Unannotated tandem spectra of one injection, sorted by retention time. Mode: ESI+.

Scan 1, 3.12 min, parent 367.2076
strong (>30%): 365.1939 367.2099
medium (5-30%): 251.1247 309.1645 349.1976 365.1559
weak (<5%): 95.0475 307.1523 347.1843 350.2059

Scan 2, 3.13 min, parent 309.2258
strong (>30%): 115.0725 117.0888 121.1022 135.0780 291.1936 307.1500
medium (5-30%): 127.0759 153.0878 209.1237 218.1061

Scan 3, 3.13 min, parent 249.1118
strong (>30%): 249.1134
medium (5-30%): 129.0700 158.0720 161.0582 170.0706 171.0799 186.0864 191.1112 192.0734 233.1541

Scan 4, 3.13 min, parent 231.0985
strong (>30%): 231.1020
medium (5-30%): 85.0367 87.0397 93.0677 109.0216 123.0790 159.0671 168.0720 210.0729 213.0888

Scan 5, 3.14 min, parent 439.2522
strong (>30%): 89.0568 133.0839 166.0891 177.1105 188.1018 437.2499
medium (5-30%): 144.0769 155.0974 199.1229 210.1160

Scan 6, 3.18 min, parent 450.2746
strong (>30%): 89.0574 133.0841 155.0975 177.1116
medium (5-30%): 80.0525 102.0656 124.0789 146.0924 199.1257 221.1396

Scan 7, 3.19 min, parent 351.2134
strong (>30%): 351.2131
medium (5-30%): 333.2019 349.1588 349.1891
weak (<5%): 83.0456 235.0936 236.0933 293.1716 334.2067 335.1883

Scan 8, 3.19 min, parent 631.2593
strong (>30%): 181.0485
medium (5-30%): 182.0531 199.0605 253.1423 289.1622 325.0929 343.1025 344.1017
weak (<5%): 140.0464 290.1693

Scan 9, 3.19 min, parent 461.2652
strong (>30%): 89.0573 133.0839 166.0893 177.1116 188.1037
medium (5-30%): 125.0952 144.0749 155.0982 210.1158 461.2616

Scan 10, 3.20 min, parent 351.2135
strong (>30%): 351.2144
medium (5-30%): 333.2012 349.1608
weak (<5%): 91.0528 155.0300 167.0667 207.1327 235.0953 334.2066 349.1981

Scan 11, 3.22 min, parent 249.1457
strong (>30%): 249.1457
medium (5-30%): 97.0274 144.0439 145.1067 147.1219 167.0987 199.0797 217.0785 228.1195 247.1231

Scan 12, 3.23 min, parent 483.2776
strong (>30%): 89.0580 133.0850 166.0881 177.1113 188.1012 481.2372
medium (5-30%): 144.0774 210.1145 232.1312 472.2882

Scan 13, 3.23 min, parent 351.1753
strong (>30%): 235.0930 351.1772
medium (5-30%): 117.0877 193.1192 236.1003 293.1336 293.1677 333.2034 349.1587 349.2008

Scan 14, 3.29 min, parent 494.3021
strong (>30%): 89.0571 133.0840 155.0983 177.1135 199.1252
medium (5-30%): 124.0798 178.1124 221.1400 243.1505 491.2674

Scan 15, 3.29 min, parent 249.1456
strong (>30%): 249.1445
weak (<5%): 129.0656 136.0375 151.1113 156.0629 202.0945 231.1105 232.0492 232.1002 235.0559

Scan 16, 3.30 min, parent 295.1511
strong (>30%): 295.1507
medium (5-30%): 99.0409 107.0893 143.0928 147.1142 155.1058 163.1063 179.1120 277.1700 293.1675

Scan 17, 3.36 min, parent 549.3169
strong (>30%): 89.0584 133.0840 177.1127 188.1028 232.1264 276.1543 298.1663 546.1953 547.2469
medium (5-30%): 210.1144

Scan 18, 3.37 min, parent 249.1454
strong (>30%): 249.1460
medium (5-30%): 89.0112 123.0747 172.1286 204.1061 216.0201
weak (<5%): 86.0944 111.0819 113.0567 230.0635

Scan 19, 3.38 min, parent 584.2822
strong (>30%): 184.0735 582.3240 584.2776
medium (5-30%): 137.0637 181.0458 201.1274 581.3524 582.2228 582.2727
weak (<5%): 185.0794

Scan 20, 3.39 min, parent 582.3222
strong (>30%): 184.0726 582.3222
medium (5-30%): 89.0562 133.0837 144.0751 166.0888 181.0529 579.3100 579.8171 580.3545

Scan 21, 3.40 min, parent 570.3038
strong (>30%): 184.0725 570.3048
medium (5-30%): 89.0566 133.0838 177.1108 210.1161 247.1280 567.3084 567.7938 568.3140

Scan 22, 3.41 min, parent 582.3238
strong (>30%): 184.0735 582.3190
medium (5-30%): 133.0831 209.0786 210.1180 265.1695 579.2755 579.3201 579.8405 580.3417

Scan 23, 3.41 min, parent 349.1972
strong (>30%): 349.1971
medium (5-30%): 333.1689 347.1819
weak (<5%): 89.0577 119.0831 153.0892 195.0569 207.1003 333.2039 347.1497

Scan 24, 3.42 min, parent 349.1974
strong (>30%): 349.1985
medium (5-30%): 313.1644 347.1849
weak (<5%): 95.0834 193.1192 206.0841 221.1198 289.1845 347.1524 347.2343

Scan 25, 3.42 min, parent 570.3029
strong (>30%): 184.0728 567.3054 570.3055
medium (5-30%): 86.0934 124.9977 143.1036 146.0909 549.2893 567.3735 568.3182

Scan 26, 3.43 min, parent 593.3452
strong (>30%): 89.0580 107.0476 131.0462 283.1656 307.1693 349.1794 361.1828
medium (5-30%): 133.0832 173.0588 379.1920

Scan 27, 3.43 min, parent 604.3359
strong (>30%): 604.3358
medium (5-30%): 133.0841 155.1007 188.0992 210.1130 283.1732 593.3526 601.3290 601.8334 602.3611

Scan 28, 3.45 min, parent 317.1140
strong (>30%): 107.0462 182.9954 185.0379 251.0927 291.0406 317.1155
medium (5-30%): 98.9717 201.0016 249.0273 315.1711

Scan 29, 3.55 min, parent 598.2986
strong (>30%): 184.0723 598.3001
medium (5-30%): 595.3394
weak (<5%): 124.9936 185.0801 579.3509 596.2913 596.3422

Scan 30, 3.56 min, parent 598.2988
strong (>30%): 184.0726 598.2984
medium (5-30%): 595.3414
weak (<5%): 86.0925 124.9977 185.0781 299.1128 596.3453

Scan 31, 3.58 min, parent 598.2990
strong (>30%): 184.0728 598.2990
medium (5-30%): 185.0752 595.3405
weak (<5%): 124.9991 241.0789 299.1046 579.3543 595.2904 596.3558

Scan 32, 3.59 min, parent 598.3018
strong (>30%): 184.0710 595.3430 598.2968
medium (5-30%): 124.9972 163.1006 167.0672 185.0768 267.1553 321.1657 596.3592

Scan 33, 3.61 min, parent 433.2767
strong (>30%): 433.2740
medium (5-30%): 431.2055
weak (<5%): 95.0838 99.0402 147.1148 153.0900 167.1024 189.1073 375.2127 431.2504

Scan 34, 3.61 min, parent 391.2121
strong (>30%): 389.2479 391.2091
medium (5-30%): 109.0646 109.1037 125.0965 189.1216 241.1434 251.1235 313.1459 389.1895

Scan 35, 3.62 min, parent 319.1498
strong (>30%): 123.0777 131.0740 157.0825 167.1198 172.0691 189.0588 198.0626 249.1023 301.1523 301.1826

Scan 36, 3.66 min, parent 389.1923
strong (>30%): 389.1941
medium (5-30%): 137.0472 143.1026 157.0848 165.0914 217.0814 257.1102 353.1858 387.1890 387.2328

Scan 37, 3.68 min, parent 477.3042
strong (>30%): 251.1616 477.3024
medium (5-30%): 99.0396 167.0712 307.1606 419.2321 459.2282 459.2538 461.2437 475.2310

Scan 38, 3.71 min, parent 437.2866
strong (>30%): 435.2352 437.2852
medium (5-30%): 101.0587 147.1229 163.1105 167.0709 185.1328 251.1559 377.2299 417.2477

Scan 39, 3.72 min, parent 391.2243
strong (>30%): 217.1445 231.1223 245.1360 355.2114 373.2194 389.1954
medium (5-30%): 157.0866 171.0995 203.1317 389.2319

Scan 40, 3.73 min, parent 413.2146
strong (>30%): 413.2142
medium (5-30%): 99.0427 135.0824 137.0599 141.0871 157.0819 245.1365 259.1562 411.2112 411.2389

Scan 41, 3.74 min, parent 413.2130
strong (>30%): 413.2156
medium (5-30%): 95.0471 151.0743 167.1078 189.1163 236.1313 239.1565 289.1767 378.2356 411.2301

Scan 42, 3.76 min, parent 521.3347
strong (>30%): 165.0941 519.2547 519.2923
medium (5-30%): 148.1218 228.1053 247.0967 251.1622 291.1578 503.3286 518.2852

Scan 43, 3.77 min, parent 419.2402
strong (>30%): 419.2402
medium (5-30%): 99.0431 167.0687 181.0472 183.1314 187.1107 191.0704 383.2007 417.1792 417.2302

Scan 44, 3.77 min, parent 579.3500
strong (>30%): 577.3026 577.3364 579.3417
medium (5-30%): 95.0453 181.0564 184.0742 349.1974 463.2618 525.2815 561.3508

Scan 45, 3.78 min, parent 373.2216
strong (>30%): 373.2237
medium (5-30%): 125.0927 129.0899 143.1010 217.1423 254.3049 315.1570 339.2135 355.2149 371.2223

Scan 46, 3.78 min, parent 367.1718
strong (>30%): 365.1966 367.1747
medium (5-30%): 133.1035 167.0660 174.0699 217.0865 348.1840 349.2007 365.1698 365.2256

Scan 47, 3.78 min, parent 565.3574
strong (>30%): 563.2885 565.3535
medium (5-30%): 167.0681 267.1573 323.0909 327.2039 351.1793 379.1688 449.2200 563.3527

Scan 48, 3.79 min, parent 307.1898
strong (>30%): 305.1703 307.1905
medium (5-30%): 123.0422 137.0581 175.0700 175.9657 205.0884 247.1681 291.1984 293.2144

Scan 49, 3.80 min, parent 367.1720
strong (>30%): 99.0406 185.0865 193.1121 223.1271 267.1599 331.1908 349.1958 365.1562 365.1944 365.2279

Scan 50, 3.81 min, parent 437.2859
strong (>30%): 435.2337 435.2690 437.2857
medium (5-30%): 275.1474 419.2754
weak (<5%): 125.0581 193.1198 226.1383 314.6597 417.1960

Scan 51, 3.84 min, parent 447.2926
strong (>30%): 447.2930
medium (5-30%): 335.1823 411.2739 445.2201
weak (<5%): 125.0952 133.1003 207.1335 245.1379 333.1659 393.2464

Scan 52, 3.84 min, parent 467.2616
strong (>30%): 251.1199 465.2483 467.2621
medium (5-30%): 252.1285 265.1451 293.1385 351.1749 391.2090 449.2463 464.2350

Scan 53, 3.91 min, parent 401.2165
strong (>30%): 401.2175
medium (5-30%): 125.0933 157.0909 189.1133 193.1213 195.1018 213.1097 283.1196 381.2246 383.2433

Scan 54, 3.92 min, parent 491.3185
strong (>30%): 491.3144
medium (5-30%): 489.2440
weak (<5%): 165.0901 175.1136 233.1595 289.1423 305.1734 455.2874 475.2483 476.3198

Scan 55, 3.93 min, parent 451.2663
strong (>30%): 449.2515 451.2678
medium (5-30%): 251.1260 291.1600 309.1719 335.1808 393.2235 431.2428 433.2533 448.2909

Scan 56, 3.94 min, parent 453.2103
strong (>30%): 451.2669 453.2101
medium (5-30%): 251.1205 309.1686 433.2462 450.2564
weak (<5%): 213.0394 335.1849 393.2264 434.2561

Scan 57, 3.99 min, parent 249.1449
strong (>30%): 249.1468
medium (5-30%): 88.0750 93.0711 97.0984 157.1002 189.0659 199.0604 229.1051 245.1137 247.1375

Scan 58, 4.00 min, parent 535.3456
strong (>30%): 533.3064
medium (5-30%): 291.1566 369.1958 423.2144 475.2483 501.3568 518.3179 519.3150 532.2553 533.3563

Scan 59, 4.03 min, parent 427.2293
strong (>30%): 427.2304
medium (5-30%): 183.1026 389.2647 393.2310 425.2124 425.2504
weak (<5%): 95.0827 109.0992 133.0999 165.1249

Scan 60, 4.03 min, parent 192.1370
strong (>30%): 119.0478 192.1380
medium (5-30%): 94.9711 100.0767 107.0808 118.0636 135.0415 161.0643 175.0793 175.1349

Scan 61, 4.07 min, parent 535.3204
strong (>30%): 533.2817 533.3010 535.3201
medium (5-30%): 119.0839 151.0784 291.1606 319.1529 417.2260 477.2801 519.3354

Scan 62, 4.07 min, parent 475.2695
strong (>30%): 419.2449 473.2506
medium (5-30%): 143.1052 153.0847 187.0721 200.1319 329.2126 415.2172 417.2574 457.2627

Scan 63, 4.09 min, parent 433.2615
strong (>30%): 433.2561
medium (5-30%): 123.0787 135.0766 227.1258 413.2224 431.2218 431.2476
weak (<5%): 237.1174 245.0940 431.2839

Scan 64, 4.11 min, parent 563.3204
strong (>30%): 177.0858 183.0964 239.1633 267.1560 377.1643 507.2923 560.3240 561.2706 561.3052 561.3439

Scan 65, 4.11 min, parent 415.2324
strong (>30%): 415.2315
medium (5-30%): 97.0981 125.0939 171.0997 189.1076 227.1282
weak (<5%): 123.0834 395.2381 397.2225 413.2470

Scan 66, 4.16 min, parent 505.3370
strong (>30%): 505.3340
medium (5-30%): 171.0971 191.0976 209.1406 275.1522 449.2792 488.2653 503.2234 503.2619 503.2986

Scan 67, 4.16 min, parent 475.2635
strong (>30%): 475.2672
medium (5-30%): 111.0764 188.0798 189.1200 245.1446 267.1255 417.2297 455.2217 473.2145 473.2511

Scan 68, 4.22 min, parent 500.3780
strong (>30%): 117.0897 175.1323 183.1008 233.1739 483.3515 484.3550 500.3811
medium (5-30%): 127.0736 175.1143 497.2358

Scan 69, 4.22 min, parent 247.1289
strong (>30%): 247.1283
medium (5-30%): 95.0446 137.0970 138.0638 173.1334 185.0822 207.1379 211.1362 224.1033 228.1297

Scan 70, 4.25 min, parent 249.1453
strong (>30%): 249.1448
medium (5-30%): 95.0831 125.0947 148.1049 155.0914 162.1371 196.0501 206.0919 207.1350 247.1238

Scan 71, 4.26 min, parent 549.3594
strong (>30%): 549.3613
medium (5-30%): 547.2867
weak (<5%): 127.0730 227.1295 293.1699 491.2640 493.2792 512.2997 531.3118 533.3171

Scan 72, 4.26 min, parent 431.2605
strong (>30%): 431.2614
medium (5-30%): 171.1008 227.1261 397.2596 415.2397 429.2203 429.2537
weak (<5%): 163.0811 201.1302 245.1081

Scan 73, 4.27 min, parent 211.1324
strong (>30%): 211.1346
medium (5-30%): 95.0856 99.0416 135.1177 147.1147 149.0900 175.1099 189.1126 193.1181 194.1245

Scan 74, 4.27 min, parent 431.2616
strong (>30%): 431.2584
medium (5-30%): 135.0829 325.1716 377.2653 397.2298 429.2396
weak (<5%): 249.1518 375.2961 411.2271 429.2743

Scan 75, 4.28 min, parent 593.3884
strong (>30%): 593.3865
medium (5-30%): 123.0395 590.3152 591.3106 591.3518
weak (<5%): 157.0837 249.1458 435.2487 555.3257 591.3985

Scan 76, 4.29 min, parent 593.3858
strong (>30%): 591.3181 593.3868
medium (5-30%): 590.2907 591.3994
weak (<5%): 179.1096 251.0856 453.2364 535.2717 573.3460 591.7715

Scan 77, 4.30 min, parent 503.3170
strong (>30%): 503.3149
medium (5-30%): 81.0681 117.0678 125.0914 143.1102 145.1048 227.1342 501.2698
weak (<5%): 241.1596 293.1718

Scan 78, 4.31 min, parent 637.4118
strong (>30%): 635.3475 637.4111
medium (5-30%): 137.0582 209.1605 351.2103 415.2273 634.3604
weak (<5%): 221.1445 459.2624 600.2761

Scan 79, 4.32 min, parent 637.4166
strong (>30%): 637.4115
medium (5-30%): 351.2085 635.3018 635.3762
weak (<5%): 153.0909 322.1794 423.2051 437.2444 634.2944 634.3714

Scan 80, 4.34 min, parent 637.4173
strong (>30%): 635.3456 635.3743 637.4159
medium (5-30%): 131.0839 151.0720 184.0733 197.1053 362.1967 634.3336 634.3717

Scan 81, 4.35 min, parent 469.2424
strong (>30%): 467.2354 469.2420
medium (5-30%): 127.1093 149.0960 183.0992 195.0840 203.1087 243.1211 431.2299 467.2655

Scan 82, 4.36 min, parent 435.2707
strong (>30%): 435.2719
medium (5-30%): 433.2169 433.2549
weak (<5%): 123.0417 125.0981 187.1094 233.1135 245.1328 247.1290 419.2392

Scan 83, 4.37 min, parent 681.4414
strong (>30%): 679.3950 681.4375
medium (5-30%): 163.1103 167.1011 184.0686 365.1890 481.3238 678.3664 678.3978 679.3314

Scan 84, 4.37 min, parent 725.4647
strong (>30%): 723.3424 725.4678
medium (5-30%): 201.1334 223.1355 498.2470 536.7571 576.2830 721.6071 722.3734 723.4033

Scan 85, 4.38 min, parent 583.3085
strong (>30%): 580.3415 581.2491 581.3220 581.3599 583.3091
medium (5-30%): 159.0770 201.0500 293.1609 395.2013 409.2247

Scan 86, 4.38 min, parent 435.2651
strong (>30%): 433.2531 435.2706
medium (5-30%): 123.1167 125.0928 415.2485
weak (<5%): 209.1237 293.1732 305.1733 335.1766 399.2301

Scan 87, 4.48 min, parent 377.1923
strong (>30%): 377.1946
medium (5-30%): 121.0968 125.0593 147.1178 148.0827 163.1451 209.1186 265.1382 312.1340 375.2088

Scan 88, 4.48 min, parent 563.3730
strong (>30%): 563.3734
medium (5-30%): 184.0705 561.3398
weak (<5%): 81.0679 195.0601 233.1145 245.1463 309.1597 403.2278 560.3409

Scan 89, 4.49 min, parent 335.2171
strong (>30%): 335.2183
medium (5-30%): 175.1066 333.1637 333.2106
weak (<5%): 165.0853 167.0677 175.0713 189.0373 204.1028 313.1392

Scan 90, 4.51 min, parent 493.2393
strong (>30%): 491.2607 493.2435
medium (5-30%): 183.1008 249.1082 281.1332 349.1969 457.2912 473.3090 475.3075 491.2958

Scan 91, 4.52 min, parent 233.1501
strong (>30%): 233.1493
medium (5-30%): 123.1106 127.0028 131.0480 175.0330 177.0630 198.0907 199.0297 215.1042 220.0995

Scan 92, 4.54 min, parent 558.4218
strong (>30%): 117.0893 125.0935 143.1048 175.1319 213.1134 227.1292 541.3915 558.4265
medium (5-30%): 233.1743 542.3917

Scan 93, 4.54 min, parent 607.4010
strong (>30%): 607.4029
medium (5-30%): 605.3132 605.3836
weak (<5%): 139.0763 245.1377 399.2436 415.2339 587.3422 604.3119 604.3547

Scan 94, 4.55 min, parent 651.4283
strong (>30%): 651.4301
medium (5-30%): 149.0986 225.1186 648.3653 649.3501
weak (<5%): 165.0895 293.2079 419.2471 467.1959 534.3419

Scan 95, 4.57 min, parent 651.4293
strong (>30%): 651.4309
medium (5-30%): 649.3571 649.4109
weak (<5%): 227.1315 235.0954 333.1661 347.1908 648.3387 648.4013 649.2910

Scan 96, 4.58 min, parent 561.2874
strong (>30%): 125.0951 149.0937 227.1273 245.1329 373.1802 397.2133 415.2343 416.2405 543.2903 559.3245

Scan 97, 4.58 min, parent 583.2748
strong (>30%): 583.2714
medium (5-30%): 175.1323 211.0923 233.1747 245.1531 395.1613 437.2158 580.3544 581.2872 581.3519

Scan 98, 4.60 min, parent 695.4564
strong (>30%): 695.4547
medium (5-30%): 125.0954 127.0703 153.0868 184.0703 375.2182 481.2388 693.3303 693.3860 693.4229

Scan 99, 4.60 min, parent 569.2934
strong (>30%): 569.2919
medium (5-30%): 145.0987 213.1153 227.1293 355.1707 373.2224 381.1889 423.1976 566.3739 567.3082

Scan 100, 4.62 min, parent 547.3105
strong (>30%): 125.0930 227.1252 245.1370 359.2053 387.2036 401.2130 511.2929 529.2992 545.3077 547.3079

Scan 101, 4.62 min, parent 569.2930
strong (>30%): 569.2930
medium (5-30%): 125.0986 245.1444 317.1724 415.2297 566.3655 567.2976 567.3331
weak (<5%): 165.0850 225.1501

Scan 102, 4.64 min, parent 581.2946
strong (>30%): 579.3475 581.2908
medium (5-30%): 195.1018 223.1308 365.1935 381.2045 463.2674 521.3091 578.3425 579.2748

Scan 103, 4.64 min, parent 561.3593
strong (>30%): 561.3534
medium (5-30%): 227.1246 355.2080 385.2223 413.2208 503.3112 541.2969 558.3229 559.2880 559.3178

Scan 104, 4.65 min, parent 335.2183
strong (>30%): 335.2195
medium (5-30%): 333.2059
weak (<5%): 109.0977 119.0817 142.0699 157.0866 197.1332 223.0950 317.2072 333.1715

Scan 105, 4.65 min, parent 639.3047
strong (>30%): 636.3669 637.3857 639.2998
medium (5-30%): 95.0826 209.1158 335.2250 417.2123 491.2667 636.3098 637.2960

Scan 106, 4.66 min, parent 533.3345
strong (>30%): 184.0714 531.2938
medium (5-30%): 193.1208 213.1183 235.0938 251.1256 335.1827 417.2227 513.2692 515.3157

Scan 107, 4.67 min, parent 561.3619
strong (>30%): 561.3550
medium (5-30%): 129.0883 143.1114 169.0934 177.0880 369.2308 387.2369 399.2007 541.2950 559.3224

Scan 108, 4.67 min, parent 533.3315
strong (>30%): 184.0728 373.2225 531.2916
medium (5-30%): 121.0943 227.1225 319.1883 387.2372 497.3070 518.3210 531.3341

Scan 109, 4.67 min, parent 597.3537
strong (>30%): 595.3096 595.3424 597.3583
medium (5-30%): 85.0627 101.0549 143.1018 335.1859 594.3052 594.3443 595.2713

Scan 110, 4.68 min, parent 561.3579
strong (>30%): 559.3129
medium (5-30%): 249.1524 254.1675 363.2203 365.2046 371.2004 387.2396 505.3051 541.2916 543.2979

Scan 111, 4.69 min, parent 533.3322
strong (>30%): 345.2257 355.2098 369.2286 373.2210 387.2325 497.3160 515.3173 516.3307 531.2914
medium (5-30%): 227.1285

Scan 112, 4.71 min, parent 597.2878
strong (>30%): 597.2902
medium (5-30%): 409.1865 423.1992 595.3406
weak (<5%): 143.1058 197.0842 410.1850 424.1955 437.2180 594.3327

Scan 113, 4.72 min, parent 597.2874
strong (>30%): 597.2893
medium (5-30%): 409.1799 595.3096 595.3507
weak (<5%): 149.0966 387.2020 423.2002 437.2201 594.3443 595.2762

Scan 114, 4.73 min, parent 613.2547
strong (>30%): 610.2916 611.3032 611.3429 613.2507
medium (5-30%): 143.0950 157.0811 175.1058 263.0752 453.1803 609.2870

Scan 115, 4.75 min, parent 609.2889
strong (>30%): 609.2886
medium (5-30%): 125.0955 295.1491 401.2206 421.1839 423.1951 451.2966 606.3392 607.3472 607.3895

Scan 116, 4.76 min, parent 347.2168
strong (>30%): 347.2176
medium (5-30%): 125.1000 151.1159 166.0533 167.0045 183.1078 207.1005 308.0263 328.1958 345.1949

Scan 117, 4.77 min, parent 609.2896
strong (>30%): 609.2887
medium (5-30%): 147.0753 149.0950 207.1004 589.3381 606.3477 606.4027 607.3068 607.3401 607.3732

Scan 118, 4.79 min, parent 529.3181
strong (>30%): 183.0997 289.1523 494.3163 527.3356 529.3114
medium (5-30%): 149.0947 185.1369 241.1183 279.1581 441.2902
